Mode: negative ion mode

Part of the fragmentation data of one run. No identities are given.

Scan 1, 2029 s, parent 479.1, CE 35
388.0  5.32, 432.9  100.00

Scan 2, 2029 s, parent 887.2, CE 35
723.1  9.42, 741.1  100.00, 742.0  33.08

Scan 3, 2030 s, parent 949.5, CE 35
607.3  6.56, 625.2  4.08, 741.1  4.06, 751.3  25.54, 752.2  7.30, 769.2  9.88, 770.3  4.43, 787.3  100.00, 788.4  34.52, 913.3  5.43, 931.4  18.88, 932.3  9.35

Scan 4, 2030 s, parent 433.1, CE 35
269.0  4.94, 270.4  4.68, 271.0  100.00, 272.1  4.94

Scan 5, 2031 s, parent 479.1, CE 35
290.9  5.74, 387.9  8.84, 432.3  10.73, 433.1  100.00

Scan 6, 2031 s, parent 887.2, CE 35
723.0  9.96, 741.1  100.00, 742.1  35.23

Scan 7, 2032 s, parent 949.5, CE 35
607.3  7.61, 741.1  6.20, 751.4  22.00, 752.4  9.06, 769.2  11.65, 770.3  6.27, 787.3  100.00, 788.4  38.04, 913.2  5.87, 931.4  20.00, 932.4  9.86

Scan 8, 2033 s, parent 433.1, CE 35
269.1  6.06, 271.0  100.00, 272.0  6.58

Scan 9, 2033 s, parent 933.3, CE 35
707.1  30.49, 708.1  9.22, 723.1  10.58, 725.1  15.19, 726.1  6.79, 739.1  7.67, 741.1  100.00, 742.1  26.56, 783.0  25.29, 784.1  10.12, 915.1  51.71, 916.1  23.90

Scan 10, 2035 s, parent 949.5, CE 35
571.2  4.28, 607.4  6.12, 741.1  5.52, 751.2  25.15, 752.4  10.10, 769.4  10.85, 770.5  4.38, 787.3  100.00, 788.3  34.86, 913.3  5.80, 931.4  17.98, 932.4  7.50

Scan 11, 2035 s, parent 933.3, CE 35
707.1  52.64, 708.1  19.14, 721.2  5.85, 723.1  12.32, 724.0  4.83, 725.1  32.15, 726.1  10.30, 739.1  16.26, 740.3  11.18, 741.1  100.00, 742.1  34.28, 783.1  29.66, 784.2  8.17, 915.1  63.18, 916.1  26.68

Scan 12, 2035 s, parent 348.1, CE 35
206.9  94.73, 207.9  4.19, 291.0  28.47, 304.0  100.00, 305.0  7.03

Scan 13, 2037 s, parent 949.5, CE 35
571.2  4.48, 607.4  7.42, 741.0  7.90, 751.3  22.77, 752.3  10.81, 769.3  11.34, 787.3  100.00, 788.4  39.58, 913.4  9.19, 931.3  14.90, 932.4  8.84

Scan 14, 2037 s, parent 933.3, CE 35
707.1  100.00, 708.1  35.16, 709.1  9.92, 721.1  6.35, 723.1  8.20, 724.5  5.90, 725.1  56.69, 726.1  22.67, 727.1  6.08, 739.1  27.98, 740.1  12.25, 741.1  64.01, 742.2  15.67, 751.1  4.94, 783.1  21.74, 784.1  5.04, 915.1  34.99, 916.1  15.71

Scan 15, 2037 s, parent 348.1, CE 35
207.0  100.00, 208.0  4.82, 291.0  27.71, 304.1  96.44, 305.0  6.63

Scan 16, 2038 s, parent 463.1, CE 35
301.0  100.00, 404.9  5.98

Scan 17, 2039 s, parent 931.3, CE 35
707.0  100.00, 708.2  31.01, 721.0  9.16, 725.1  69.82, 726.1  15.10, 739.1  30.71, 740.1  8.00, 751.1  4.11

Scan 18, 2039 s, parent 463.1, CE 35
301.0  100.00, 404.7  4.27

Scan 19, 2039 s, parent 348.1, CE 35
207.0  96.24, 208.0  5.32, 290.8  26.59, 304.0  100.00, 305.0  5.40

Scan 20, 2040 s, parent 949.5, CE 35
571.2  4.18, 607.3  6.57, 707.0  8.98, 725.1  5.73, 741.1  8.36, 751.2  21.50, 752.3  6.88, 769.3  9.28, 787.3  100.00, 788.3  32.93, 913.3  6.05, 931.3  18.98, 932.4  8.13

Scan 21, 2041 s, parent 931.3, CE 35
707.1  100.00, 708.1  32.25, 721.2  9.12, 725.1  64.31, 726.1  21.01, 739.1  27.44, 740.0  8.23, 751.0  4.07

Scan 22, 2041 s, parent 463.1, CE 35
301.0  100.00

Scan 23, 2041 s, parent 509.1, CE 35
235.9  7.18, 271.2  6.38, 309.2  4.27, 447.4  6.54, 448.4  6.98, 449.2  32.57, 450.8  4.61, 463.0  100.00, 464.0  9.80, 471.0  29.49, 472.1  4.28, 489.4  12.35

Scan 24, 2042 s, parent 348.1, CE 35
207.0  97.31, 208.1  5.66, 290.9  26.03, 304.0  100.00, 305.0  7.38

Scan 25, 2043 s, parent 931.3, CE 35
707.1  100.00, 708.0  29.49, 721.1  8.64, 725.1  55.91, 726.1  16.22, 739.0  24.76, 740.1  9.16, 751.1  4.02

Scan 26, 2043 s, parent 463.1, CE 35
301.0  100.00

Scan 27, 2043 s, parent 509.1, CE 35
236.0  12.04, 271.1  19.35, 309.0  6.84, 345.2  5.55, 424.6  4.61, 440.8  6.56, 447.2  9.34, 449.1  13.70, 450.0  4.07, 450.8  6.19, 463.0  100.00, 464.1  8.43, 465.0  6.98, 471.0  14.60, 487.1  4.22, 489.2  6.25, 492.3  4.32

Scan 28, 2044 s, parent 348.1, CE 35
207.0  95.46, 208.0  4.49, 290.9  25.81, 304.0  100.00, 305.0  7.54

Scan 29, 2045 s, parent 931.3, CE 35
707.1  100.00, 708.2  26.44, 721.1  7.57, 725.1  56.69, 726.1  16.89, 739.0  25.66, 740.2  7.79

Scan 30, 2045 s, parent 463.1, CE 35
301.0  100.00

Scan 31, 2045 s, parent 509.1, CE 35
236.0  11.91, 271.1  14.95, 347.4  4.92, 425.9  4.52, 433.0  4.28, 449.1  24.19, 450.0  7.56, 450.9  4.47, 463.0  100.00, 464.1  5.32, 465.1  4.42, 471.2  10.12, 471.8  4.35, 489.3  9.83

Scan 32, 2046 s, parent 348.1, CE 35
207.0  94.73, 208.0  4.44, 290.8  28.37, 304.0  100.00, 305.1  6.68

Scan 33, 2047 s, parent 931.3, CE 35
707.1  100.00, 708.2  31.86, 721.1  9.59, 725.0  57.42, 726.2  16.14, 739.0  25.76, 740.2  6.33

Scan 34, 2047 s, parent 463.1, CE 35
301.0  100.00

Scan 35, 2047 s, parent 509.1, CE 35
236.0  10.99, 271.1  17.50, 327.1  4.38, 345.1  4.27, 347.0  5.00, 372.7  5.14, 447.3  4.45, 448.9  16.17, 450.2  4.73, 450.9  6.12, 463.0  100.00, 463.9  13.87, 488.9  4.16, 489.9  6.23

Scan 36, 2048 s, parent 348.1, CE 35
207.0  100.00, 208.1  7.10, 290.8  24.82, 304.0  95.41, 305.0  7.56

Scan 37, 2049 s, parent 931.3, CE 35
707.1  100.00, 708.1  34.64, 721.1  9.63, 725.0  63.48, 726.2  18.77, 739.1  25.71, 740.2  6.60

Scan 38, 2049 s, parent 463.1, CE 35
301.0  100.00

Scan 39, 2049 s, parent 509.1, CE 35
235.9  11.47, 271.1  15.56, 301.1  4.40, 345.2  5.41, 449.3  10.87, 450.1  4.58, 450.9  5.45, 452.0  4.04, 463.0  100.00, 463.8  6.76, 471.1  7.18, 486.9  5.66, 489.6  8.78

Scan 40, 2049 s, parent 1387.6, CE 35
931.1  5.47, 1092.1  6.15, 1162.5  5.46, 1164.0  12.62, 1205.3  7.09, 1223.4  24.82, 1225.6  9.63, 1255.5  10.29, 1330.8  8.76, 1339.1  7.76, 1346.4  100.00, 1347.5  45.92, 1348.5  45.97, 1349.5  31.79, 1365.2  29.30, 1366.4  10.60, 1367.5  26.32, 1368.5  14.92

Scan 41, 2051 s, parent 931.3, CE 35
707.1  100.00, 708.1  28.47, 721.0  8.70, 725.1  56.84, 726.2  18.04, 739.1  26.66, 740.1  7.10

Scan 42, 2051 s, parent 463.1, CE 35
301.0  100.00

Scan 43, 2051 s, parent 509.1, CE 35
236.0  13.21, 271.0  19.95, 301.1  4.20, 327.2  4.84, 345.0  4.94, 447.1  4.53, 449.0  23.68, 461.2  5.56, 462.9  100.00, 464.1  7.92, 470.8  4.58, 484.2  5.40, 487.1  4.15, 489.3  7.60

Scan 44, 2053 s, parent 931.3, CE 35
707.1  100.00, 708.2  27.42, 721.1  8.27, 725.1  58.89, 726.2  16.31, 739.0  25.24, 740.2  7.97, 751.2  4.27

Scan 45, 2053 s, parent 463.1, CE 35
301.0  100.00

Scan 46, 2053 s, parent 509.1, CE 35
235.9  11.97, 271.2  16.49, 345.3  5.67, 346.2  4.73, 347.2  4.46, 447.4  4.31, 448.5  7.57, 449.2  21.15, 450.2  7.21, 463.0  100.00, 463.8  9.59, 490.1  4.63

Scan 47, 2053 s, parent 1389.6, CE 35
931.4  32.06, 1065.2  20.46, 1092.1  24.33, 1150.7  25.20, 1224.8  43.58, 1225.7  45.92, 1226.7  25.24, 1227.5  20.98, 1254.2  26.56, 1255.4  61.52, 1258.4  68.21, 1341.8  33.13, 1342.7  20.61, 1348.5  100.00, 1349.5  24.73, 1367.5  87.06, 1368.5  70.02, 1369.4  88.87

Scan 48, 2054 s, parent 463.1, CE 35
301.1  100.00

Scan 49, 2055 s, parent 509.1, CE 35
236.0  9.33, 271.1  14.50, 345.0  8.22, 447.2  4.23, 449.1  17.44, 462.9  100.00, 463.9  11.18, 489.5  4.05

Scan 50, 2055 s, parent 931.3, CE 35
707.0  100.00, 708.1  32.15, 709.1  8.47, 721.1  9.58, 725.1  53.86, 726.2  18.31, 727.1  4.28, 739.1  26.93, 740.1  7.51, 741.1  4.17

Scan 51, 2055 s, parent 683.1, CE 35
219.0  10.30, 301.1  72.75, 463.0  100.00, 464.1  8.29, 637.0  28.34, 638.1  8.89

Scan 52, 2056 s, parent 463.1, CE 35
301.1  100.00

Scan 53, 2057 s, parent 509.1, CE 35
236.0  19.21, 271.1  14.33, 272.1  7.45, 345.3  9.89, 347.0  5.98, 386.8  6.49, 426.1  4.79, 449.0  25.51, 450.0  4.68, 461.9  5.86, 463.0  100.00, 464.0  7.82, 489.5  8.26, 490.5  4.53

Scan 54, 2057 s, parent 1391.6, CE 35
932.3  23.79, 993.2  27.73, 1047.3  55.57, 1048.5  44.21, 1065.4  65.77, 1066.5  37.28, 1067.4  25.90, 1076.3  26.66, 1096.0  31.84, 1227.1  88.96, 1228.4  34.08, 1257.4  56.15, 1295.7  24.84, 1343.5  28.34, 1353.3  28.86, 1368.4  79.59, 1369.3  100.00, 1370.6  36.08

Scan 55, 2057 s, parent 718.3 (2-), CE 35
671.3  28.71, 672.2  28.83, 672.8  17.19, 693.3  6.46, 694.0  29.81, 695.0  100.00, 695.7  20.24, 1342.6  4.75, 1343.4  26.00, 1344.3  20.06, 1345.3  57.13, 1346.5  23.43

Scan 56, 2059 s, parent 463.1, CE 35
301.0  100.00

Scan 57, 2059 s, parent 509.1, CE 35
235.9  15.80, 271.0  21.64, 272.1  4.28, 345.1  8.84, 386.8  10.34, 449.0  22.00, 450.1  4.16, 463.0  100.00, 464.0  7.34, 490.9  4.60

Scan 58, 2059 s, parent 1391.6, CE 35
932.3  37.45, 933.5  47.68, 1047.5  78.42, 1227.3  65.87, 1228.3  76.46, 1257.5  64.36, 1259.6  34.33, 1260.6  36.74, 1297.9  30.03, 1343.7  24.52, 1349.6  29.17, 1353.5  50.98, 1363.1  32.71, 1368.3  100.00, 1369.4  94.34, 1370.5  68.31, 1371.2  48.22, 1375.7  22.73

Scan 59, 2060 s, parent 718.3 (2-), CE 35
671.3  16.89, 671.9  4.75, 672.5  44.29, 694.2  44.17, 695.3  100.00, 1343.3  34.01, 1344.4  22.75, 1345.4  57.37, 1346.3  25.10

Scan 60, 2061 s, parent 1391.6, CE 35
933.2  29.69, 1047.3  59.77, 1065.0  50.39, 1228.5  100.00, 1229.8  32.06, 1257.5  58.06, 1258.4  29.39, 1259.3  31.81, 1298.4  74.80, 1299.6  42.92, 1343.3  43.99, 1344.2  39.21, 1353.6  33.50, 1368.5  80.62, 1369.7  91.06, 1370.4  60.50, 1371.5  56.64, 1372.3  26.73

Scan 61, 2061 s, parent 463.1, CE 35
301.0  100.00, 302.0  5.05

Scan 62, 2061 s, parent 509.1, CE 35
235.9  17.33, 271.0  31.57, 293.8  4.59, 301.2  4.19, 329.2  8.77, 345.2  13.46, 386.9  19.51, 426.1  4.68, 449.1  25.56, 450.1  13.83, 461.8  7.20, 463.1  100.00, 464.0  14.01, 465.1  4.26, 471.0  5.03, 489.1  12.35, 489.9  6.46, 490.9  5.77

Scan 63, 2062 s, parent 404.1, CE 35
283.0  100.00, 284.2  12.55

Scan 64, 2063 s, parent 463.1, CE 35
301.0  100.00, 404.8  4.57

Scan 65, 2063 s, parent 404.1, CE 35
283.0  100.00, 284.0  9.90

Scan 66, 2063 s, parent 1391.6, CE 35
885.1  23.99, 933.4  35.57, 1047.4  42.92, 1048.3  23.71, 1226.5  34.81, 1227.5  100.00, 1228.4  36.38, 1229.4  29.66, 1257.2  50.10, 1258.7  44.12, 1260.5  32.13, 1298.3  30.59, 1299.4  40.41, 1322.9  31.71, 1368.2  64.11, 1369.0  74.41, 1369.8  89.79, 1374.0  37.21

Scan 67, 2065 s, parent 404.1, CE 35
283.0  100.00, 284.0  11.74

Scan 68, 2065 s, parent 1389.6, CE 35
1225.3  96.14, 1227.4  50.24, 1228.4  30.96, 1255.6  31.49, 1256.4  36.06, 1257.5  100.00, 1258.5  54.88, 1296.2  84.38, 1297.3  80.18, 1298.4  43.85, 1342.2  29.76, 1348.3  87.55, 1350.4  55.96, 1353.4  30.81, 1354.5  19.56, 1358.6  21.37, 1367.4  67.82, 1369.4  29.83

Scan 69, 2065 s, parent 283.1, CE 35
162.9  100.00, 163.9  8.02

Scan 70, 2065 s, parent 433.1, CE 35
271.0  100.00, 272.1  16.59

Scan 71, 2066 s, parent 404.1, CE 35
283.0  100.00, 284.0  12.21

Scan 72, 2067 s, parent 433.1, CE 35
271.0  100.00, 272.0  13.06

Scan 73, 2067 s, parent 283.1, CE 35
119.0  4.06, 163.0  100.00, 163.9  8.20

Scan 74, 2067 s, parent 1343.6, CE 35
887.3  7.56, 1049.3  21.67, 1050.4  12.46, 1181.3  74.95, 1182.4  37.21, 1211.4  97.51, 1212.5  54.44, 1296.3  100.00, 1297.3  28.56
